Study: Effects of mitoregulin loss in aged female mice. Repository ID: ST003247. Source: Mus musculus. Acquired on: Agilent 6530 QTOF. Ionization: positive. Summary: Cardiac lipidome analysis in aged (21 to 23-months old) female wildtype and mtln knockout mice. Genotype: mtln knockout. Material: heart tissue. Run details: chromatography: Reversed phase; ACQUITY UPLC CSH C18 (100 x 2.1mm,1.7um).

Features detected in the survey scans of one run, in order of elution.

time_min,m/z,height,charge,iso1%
7.74,300.201,2.5e3,-,-
7.74,1568.658,2.4e3,-,-
7.74,1188.373,2.4e3,2,146
7.74,1579.657,1.9e3,-,-
7.74,1199.368,1.8e3,2,121
7.74,1138.861,1.8e3,-,-
7.74,820.079,1.8e3,-,-
7.74,1034.763,1.8e3,1,58
7.74,316.321,1.7e3,-,-
7.76,1542.144,1.1e4,1,99
7.76,1518.190,9.6e3,1,61
7.76,1460.107,9.3e3,1,82
7.76,772.080,7.2e3,-,-
7.76,706.574,5.6e3,1,44
7.76,195.122,4.9e3,-,-
7.76,847.687,3.9e3,-,-
7.76,118.086,3.7e3,-,-
7.76,1151.367,3.3e3,2,112
7.76,224.128,2.6e3,-,-
7.76,703.557,2.5e3,-,-
7.76,1162.361,2.1e3,2,119
7.76,850.573,1.7e3,-,-
7.77,798.591,1.4e4,1,52
7.77,780.588,1.1e4,1,52
7.77,730.545,7.1e3,-,-
7.77,765.573,6.6e3,-,-
7.77,754.580,5.5e3,-,-
7.77,1583.156,2.1e3,-,-
7.77,534.392,1.9e3,3,86
7.77,975.718,1.8e3,1,65
7.77,828.605,1.7e3,-,-
7.78,1575.137,7.6e3,1,62
7.78,1550.145,3.1e3,1,66
7.78,1560.144,2.9e3,-,-
7.79,1544.153,1.3e4,1,95
7.79,1526.122,6.7e3,1,87
7.79,1563.148,2.0e3,1,78
7.79,930.607,1.9e3,-,-
7.80,1626.145,1.8e4,1,95
7.80,682.540,9.0e3,1,48
